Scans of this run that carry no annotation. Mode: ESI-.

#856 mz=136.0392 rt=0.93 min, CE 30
m/z I(rel)
109.942 1000

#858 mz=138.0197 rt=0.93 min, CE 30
m/z I(rel)
111.938 1000
112.938 36
138.020 48

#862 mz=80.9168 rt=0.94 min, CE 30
m/z I(rel)
79.957 14
80.002 11
80.917 1000
80.965 25

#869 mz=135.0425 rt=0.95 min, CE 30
m/z I(rel)
109.942 1000

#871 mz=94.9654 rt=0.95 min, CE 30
m/z I(rel)
76.970 1000
94.965 150

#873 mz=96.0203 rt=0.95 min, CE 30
m/z I(rel)
76.970 1000
77.970 97
78.967 40
96.020 62

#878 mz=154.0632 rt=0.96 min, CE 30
m/z I(rel)
45.993 76
79.957 47
80.965 1000
98.001 42
111.001 38
154.064 30

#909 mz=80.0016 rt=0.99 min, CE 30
m/z I(rel)
40.019 159
80.002 1000

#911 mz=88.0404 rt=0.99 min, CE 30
m/z I(rel)
41.003 324
43.019 1000
59.014 208

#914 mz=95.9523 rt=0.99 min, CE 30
m/z I(rel)
76.970 1000
77.970 84
95.952 34

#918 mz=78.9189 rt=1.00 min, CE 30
m/z I(rel)
42.910 7
62.018 8
77.015 8
78.919 1000

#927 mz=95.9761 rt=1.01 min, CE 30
m/z I(rel)
76.970 1000
77.970 86
78.967 39
95.976 102

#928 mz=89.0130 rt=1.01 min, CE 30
m/z I(rel)
43.019 427
44.014 130
44.022 294
50.078 88
89.013 1000

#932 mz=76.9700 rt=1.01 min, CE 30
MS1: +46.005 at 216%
m/z I(rel)
76.970 1000

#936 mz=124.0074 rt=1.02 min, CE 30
m/z I(rel)
59.014 46
64.970 48
79.957 856
81.953 52
94.981 1000
96.977 75

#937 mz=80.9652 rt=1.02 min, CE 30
m/z I(rel)
40.019 66
80.965 1000

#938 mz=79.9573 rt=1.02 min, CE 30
m/z I(rel)
40.019 107
55.823 27
59.827 28
79.957 1000

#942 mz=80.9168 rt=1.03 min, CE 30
m/z I(rel)
40.019 37
66.003 11
69.079 12
80.917 1000

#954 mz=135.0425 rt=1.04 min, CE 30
m/z I(rel)
109.942 1000

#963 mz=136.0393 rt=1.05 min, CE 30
m/z I(rel)
109.942 1000

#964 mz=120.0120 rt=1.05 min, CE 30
m/z I(rel)
79.957 1000
89.966 102

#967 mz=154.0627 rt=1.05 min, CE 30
m/z I(rel)
41.999 67
45.993 85
79.957 50
80.965 1000
98.001 31
111.020 38
125.098 88

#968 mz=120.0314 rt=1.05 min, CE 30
m/z I(rel)
79.957 1000
89.965 93
120.031 31

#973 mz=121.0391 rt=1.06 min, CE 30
m/z I(rel)
79.957 1000
81.953 67
89.965 86

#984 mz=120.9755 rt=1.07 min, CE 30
m/z I(rel)
79.957 1000
81.953 40
89.965 96

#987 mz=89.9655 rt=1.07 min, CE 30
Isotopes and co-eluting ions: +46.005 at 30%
m/z I(rel)
43.019 1000
50.004 740

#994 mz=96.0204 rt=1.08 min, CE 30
m/z I(rel)
76.970 1000
77.970 90
78.967 37
96.020 49

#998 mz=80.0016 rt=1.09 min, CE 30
m/z I(rel)
40.019 302
80.002 1000

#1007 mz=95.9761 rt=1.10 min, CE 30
m/z I(rel)
76.970 1000
77.970 90
78.967 36
95.976 78

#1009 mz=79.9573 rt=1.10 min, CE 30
m/z I(rel)
41.015 1000
50.861 298
64.322 307

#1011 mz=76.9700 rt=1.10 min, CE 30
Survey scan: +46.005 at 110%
m/z I(rel)
75.012 6
76.970 1000

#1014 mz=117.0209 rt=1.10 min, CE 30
m/z I(rel)
71.050 184
73.030 144
90.010 205
99.926 616
117.021 1000

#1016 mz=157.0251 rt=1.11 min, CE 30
m/z I(rel)
113.061 1000

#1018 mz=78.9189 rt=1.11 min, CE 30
m/z I(rel)
40.019 50
45.693 38
63.963 60
78.919 1000

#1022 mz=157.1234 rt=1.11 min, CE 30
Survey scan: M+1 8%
m/z I(rel)
113.061 13
157.123 1000

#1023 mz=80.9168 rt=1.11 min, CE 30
m/z I(rel)
40.019 122
80.917 1000

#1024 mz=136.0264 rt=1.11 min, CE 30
m/z I(rel)
109.942 1000

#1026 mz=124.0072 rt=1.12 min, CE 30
m/z I(rel)
44.998 34
59.014 44
64.970 46
79.957 870
81.046 51
81.953 59
82.030 37
94.981 1000
96.977 73
124.007 30

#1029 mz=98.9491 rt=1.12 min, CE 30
m/z I(rel)
41.999 92
55.019 94
57.035 49
98.949 1000

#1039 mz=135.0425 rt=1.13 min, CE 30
m/z I(rel)
109.942 1000

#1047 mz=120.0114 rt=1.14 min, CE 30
m/z I(rel)
76.970 70
79.957 1000
89.965 95
93.020 55

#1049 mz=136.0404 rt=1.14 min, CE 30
m/z I(rel)
109.942 1000

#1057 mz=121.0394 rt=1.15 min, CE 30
m/z I(rel)
79.957 1000
81.953 70
89.965 86
93.021 119

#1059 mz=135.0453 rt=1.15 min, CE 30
m/z I(rel)
109.942 1000
135.044 36

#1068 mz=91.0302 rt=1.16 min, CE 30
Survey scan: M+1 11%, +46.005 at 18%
m/z I(rel)
50.004 241
55.962 46
65.015 66
71.025 52
74.991 313
91.030 1000

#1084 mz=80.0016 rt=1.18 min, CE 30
m/z I(rel)
40.019 322
54.014 51
58.941 54
80.002 1000

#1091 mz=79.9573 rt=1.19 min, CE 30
m/z I(rel)
40.019 60
54.964 7
63.962 22
64.007 8
79.957 1000

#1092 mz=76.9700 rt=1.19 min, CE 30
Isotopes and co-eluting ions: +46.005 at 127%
m/z I(rel)
76.970 1000

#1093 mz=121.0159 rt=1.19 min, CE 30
m/z I(rel)
61.988 45
79.957 1000
81.953 69
89.966 89
93.021 36
121.014 147

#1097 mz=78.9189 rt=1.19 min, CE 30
m/z I(rel)
63.963 65
75.676 37
78.919 1000

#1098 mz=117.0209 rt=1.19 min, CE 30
m/z I(rel)
71.050 139
73.029 137
90.009 206
99.926 525
117.021 1000

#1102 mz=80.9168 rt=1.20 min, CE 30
m/z I(rel)
40.019 163
41.984 52
75.053 43
80.917 1000

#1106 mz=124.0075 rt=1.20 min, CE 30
m/z I(rel)
44.998 31
59.014 45
64.970 41
79.957 858
81.046 44
81.953 50
82.030 37
94.981 1000
96.977 71
124.007 32

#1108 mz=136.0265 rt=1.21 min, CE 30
m/z I(rel)
109.942 1000

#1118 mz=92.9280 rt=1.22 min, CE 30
m/z I(rel)
65.015 221
65.998 33
66.010 222
74.991 27
92.928 1000

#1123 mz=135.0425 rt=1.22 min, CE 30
m/z I(rel)
109.942 1000

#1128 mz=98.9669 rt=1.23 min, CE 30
m/z I(rel)
40.019 942
41.999 1000
55.905 371
57.034 440
60.993 490

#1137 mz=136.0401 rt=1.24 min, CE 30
m/z I(rel)
109.942 1000

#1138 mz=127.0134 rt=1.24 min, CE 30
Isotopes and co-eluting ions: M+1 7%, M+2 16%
m/z I(rel)
41.999 129
79.957 182
82.030 61
83.050 100
84.009 48
95.952 114
98.036 50
99.995 81
127.014 1000

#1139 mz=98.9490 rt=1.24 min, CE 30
m/z I(rel)
40.019 108
41.999 114
57.035 44
60.993 68
98.949 1000

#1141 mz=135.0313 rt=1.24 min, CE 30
m/z I(rel)
109.942 1000

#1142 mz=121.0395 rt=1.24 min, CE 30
m/z I(rel)
61.988 71
79.957 1000
81.953 52
89.965 88
93.021 161

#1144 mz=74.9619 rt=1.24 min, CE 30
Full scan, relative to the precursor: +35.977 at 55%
m/z I(rel)
40.273 231
42.087 206
51.250 234
65.842 239
72.730 231
74.962 1000

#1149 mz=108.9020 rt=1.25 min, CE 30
m/z I(rel)
66.010 637
76.970 246
108.902 1000

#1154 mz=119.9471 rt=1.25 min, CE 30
m/z I(rel)
61.988 67
76.970 52
79.957 1000
89.965 99
93.021 122

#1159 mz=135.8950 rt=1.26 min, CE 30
m/z I(rel)
109.942 1000

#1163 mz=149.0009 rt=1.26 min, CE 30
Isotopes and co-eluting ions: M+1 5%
m/z I(rel)
41.999 58
66.010 71
78.959 421
105.071 166
114.936 491
121.030 61
122.976 275
149.001 1000

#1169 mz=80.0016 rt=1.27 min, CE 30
m/z I(rel)
60.902 44
66.077 48
80.002 1000

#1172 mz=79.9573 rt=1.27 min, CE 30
m/z I(rel)
40.019 26
46.310 21
48.821 21
79.957 1000

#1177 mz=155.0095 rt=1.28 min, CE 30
m/z I(rel)
41.999 429
74.007 675
80.965 1000
92.997 203
94.925 349
95.976 309
98.001 253
111.021 304
125.893 214
127.051 230

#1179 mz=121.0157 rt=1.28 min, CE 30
m/z I(rel)
61.988 74
79.957 1000
81.953 73
89.965 94
93.021 125
121.015 96

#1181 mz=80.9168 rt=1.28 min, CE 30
m/z I(rel)
40.019 18
80.917 1000

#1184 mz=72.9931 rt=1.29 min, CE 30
m/z I(rel)
44.998 289
72.993 1000

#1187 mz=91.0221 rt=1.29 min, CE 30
m/z I(rel)
50.004 205
74.873 69
74.991 983
91.022 1000

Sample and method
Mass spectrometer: Thermo Orbitrap Exploris 120
Preparation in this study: Cells scraped in cold 80% methanol, sonicated, dried under nitrogen, reconstituted; HILIC (BEH Amide) negative-mode Orbitrap Exploris 120, m/z 70-1050, MS2 HCD; pooled QC injected every 10 runs.
This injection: run type: pooled QC; chromatography: HILIC; ACQUITY UPLC BEH Amide (150 x 2.1 mm, 1.7 μm); material: Tumor cells
Title: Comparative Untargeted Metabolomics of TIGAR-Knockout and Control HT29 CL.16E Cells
